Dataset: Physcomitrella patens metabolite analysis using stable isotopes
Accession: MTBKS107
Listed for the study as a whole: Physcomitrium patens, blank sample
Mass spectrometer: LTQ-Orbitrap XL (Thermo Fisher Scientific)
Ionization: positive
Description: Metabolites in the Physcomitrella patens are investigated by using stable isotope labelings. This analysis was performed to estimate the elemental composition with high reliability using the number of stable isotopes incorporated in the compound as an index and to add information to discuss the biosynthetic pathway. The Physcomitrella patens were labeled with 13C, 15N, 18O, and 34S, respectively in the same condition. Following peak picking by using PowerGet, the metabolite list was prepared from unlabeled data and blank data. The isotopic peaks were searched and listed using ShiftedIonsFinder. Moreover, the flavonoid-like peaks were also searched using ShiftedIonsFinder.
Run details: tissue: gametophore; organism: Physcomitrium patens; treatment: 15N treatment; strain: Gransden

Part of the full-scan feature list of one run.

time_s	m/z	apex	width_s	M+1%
828	181.159	3.5e6	5	20
829	431.132	1.9e6	7	19
832	303.066	3.5e6	8	12
832	180.660	3.3e6	15	-
832	181.661	3.1e6	15	1
832	180.162	2.8e6	6	2
832	361.311	1.5e6	12	21
834	181.159	1.7e7	10	20
834	163.152	3.3e6	4	-
835	180.162	3.2e6	6	2
835	179.165	1.3e6	17	20
837	653.257	2.0e6	11	30
838	165.146	2.8e7	6	18
838	164.647	6.4e6	19	2
840	163.152	1.1e7	8	19
841	329.284	9.6e6	18	19
841	164.648	5.8e6	6	-
841	325.296	4.1e6	18	18
841	164.149	3.5e6	19	18
841	328.287	2.4e6	20	-
841	163.650	1.2e6	16	16
846	165.146	2.8e7	8	-
849	190.136	2.3e7	8	21
849	189.637	7.1e6	6	-
849	379.264	3.7e6	8	21
849	188.640	3.1e6	8	2
849	235.136	2.7e6	8	-
849	378.267	1.4e6	8	-
849	188.643	1.4e6	8	13
849	375.276	1.2e6	8	23
851	189.138	4.4e6	11	4
851	330.193	2.7e6	8	35
854	298.149	4.4e6	10	11
854	653.257	2.5e6	8	31
854	299.147	1.9e6	10	11
854	281.123	1.9e6	10	12
854	578.265	1.6e6	8	19
861	119.070	1.4e6	15	-
861	180.660	1.1e6	6	-
863	181.132	2.9e6	12	18
863	263.096	2.1e6	8	14
863	323.105	1.5e6	9	14
863	361.256	1.1e6	12	19
865	181.159	3.3e7	10	20
865	180.661	7.0e6	8	1
865	180.162	5.7e6	6	20
865	321.217	1.2e6	10	30
866	180.162	5.8e6	8	19
866	361.311	3.9e6	10	18
866	179.165	2.6e6	10	22
866	179.663	2.3e6	6	20
868	249.123	5.3e6	8	11
868	443.135	1.5e6	11	16
873	119.070	1.8e6	13	6
873	578.266	1.6e6	10	16
873	101.060	1.5e6	10	4
874	165.146	6.4e7	8	18
874	329.284	2.7e7	8	17
874	164.647	1.4e7	8	1
874	325.296	1.1e7	8	18
874	561.239	7.4e6	10	24
874	164.149	7.3e6	8	16
874	328.287	5.8e6	8	4
874	163.653	5.1e6	6	1
874	305.204	3.9e6	8	34
874	163.650	2.8e6	10	15
874	144.048	2.3e6	5	10
874	303.210	1.7e6	8	34
877	144.048	4.0e6	6	6
880	443.135	2.7e6	8	17
890	197.143	2.3e7	14	22
890	195.149	7.9e6	11	21
890	196.645	7.1e6	14	-
890	196.146	5.4e6	14	2
890	393.279	4.3e6	14	24
890	195.648	3.1e6	14	19
890	392.282	1.6e6	14	-
890	389.291	1.5e6	14	-
890	391.285	1.1e6	14	-
893	181.132	5.9e6	6	20
895	361.256	2.1e6	8	21
895	301.051	1.2e6	8	14
896	181.132	5.8e6	9	21
896	195.149	4.2e6	11	-
899	167.083	5.2e6	5	-
899	277.105	1.3e6	20	11
901	383.168	5.6e6	16	16
901	382.171	2.6e6	16	-
901	170.159	1.8e6	7	-
903	172.655	4.2e6	5	-
906	170.659	6.9e6	16	-
906	170.658	4.0e6	5	-
906	637.395	1.5e6	8	29
907	166.086	1.2e7	6	1
907	461.179	2.7e6	18	18
907	121.078	2.2e6	8	-
907	172.150	1.9e6	10	12
910	172.154	1.0e8	6	2
910	167.083	6.4e7	7	9
910	170.160	4.2e7	13	0
910	549.244	6.7e6	7	29
910	548.247	5.6e6	7	-
910	442.184	2.3e6	9	-
912	343.300	6.6e7	15	19
912	339.312	2.7e7	13	20
912	197.143	2.6e7	7	24
912	171.655	2.1e7	16	-
912	166.086	1.7e7	7	1
912	342.303	1.4e7	15	5
912	171.157	1.3e7	16	8
912	121.078	4.4e6	7	9
912	195.648	3.7e6	6	25
912	340.309	3.5e6	13	19
912	443.181	2.3e6	9	21
912	120.081	1.2e6	10	9
913	167.083	5.8e7	9	10
913	195.149	9.1e6	10	23
913	196.645	8.5e6	10	-
913	393.279	7.9e6	7	22
913	196.146	6.9e6	15	3
913	389.291	2.9e6	7	-
913	392.282	2.8e6	6	-
913	391.285	2.0e6	9	-
913	235.136	1.5e6	6	-
915	206.122	2.8e6	7	24
918	170.160	2.5e7	6	-
919	313.118	6.5e6	9	15
919	312.121	1.7e6	9	10
919	637.395	1.2e6	7	-
922	197.143	1.4e7	8	-
927	172.154	2.2e8	14	20
928	170.160	8.7e7	12	12
928	172.157	4.5e6	8	28
928	172.150	4.3e6	6	19
928	255.198	2.3e6	12	12
930	343.300	1.1e8	12	19
930	339.312	4.6e7	12	19
930	171.655	4.6e7	11	0
930	342.303	2.3e7	12	8
930	170.661	1.6e7	12	1
930	170.658	1.0e7	11	14
930	340.309	5.5e6	12	19
930	392.101	2.9e6	12	17
930	283.229	1.6e6	11	14
930	172.161	1.2e6	9	14
930	213.151	1.2e6	9	14
933	172.154	1.8e8	14	-
933	171.157	2.6e7	11	3
934	319.219	4.4e6	8	36
934	317.225	2.0e6	9	33
934	589.270	2.0e6	8	25
936	312.165	1.1e6	9	-
937	172.655	2.2e7	6	-
937	171.157	1.1e7	14	-
937	196.146	2.5e6	5	4
939	344.209	1.5e6	6	34
940	197.143	3.3e7	6	22
940	195.149	1.0e7	6	25
940	196.645	1.0e7	8	3
940	196.146	7.6e6	6	23
940	393.279	5.6e6	8	23
940	195.648	4.5e6	8	20
940	392.282	2.0e6	6	-
940	389.291	1.9e6	8	-
940	391.285	1.5e6	8	-
940	419.077	1.5e6	17	18
948	170.661	4.3e6	9	-
949	172.154	7.2e7	6	-
951	171.656	8.3e6	8	11
957	757.279	2.0e6	15	36
957	754.288	1.2e6	15	23
961	392.101	8.0e7	9	17
963	182.138	4.3e6	4	-
963	317.113	1.3e6	9	14
963	235.144	1.2e6	8	-
967	182.640	6.7e6	6	-
969	180.144	1.0e7	8	3
969	181.141	7.4e6	8	-
969	180.643	4.5e6	11	-
970	182.138	3.1e7	11	20
972	332.134	1.9e6	9	14
974	401.147	3.6e6	12	20
978	180.646	1.3e6	9	6
980	180.144	1.7e7	5	33
983	182.138	7.6e7	7	21
983	181.640	2.5e7	9	0
983	363.269	2.4e7	9	21
983	181.141	1.8e7	9	17
983	180.643	1.1e7	9	24
983	359.281	8.3e6	9	22
983	362.272	8.1e6	9	-
983	360.278	3.4e6	9	-
986	325.186	2.0e6	11	15
992	353.144	1.6e6	17	15
997	479.179	2.0e6	14	20
997	476.188	1.9e6	14	21
997	347.097	1.4e6	17	16
1003	353.126	1.4e6	17	16
1007	311.175	2.5e6	12	16
1007	163.096	1.1e6	12	9
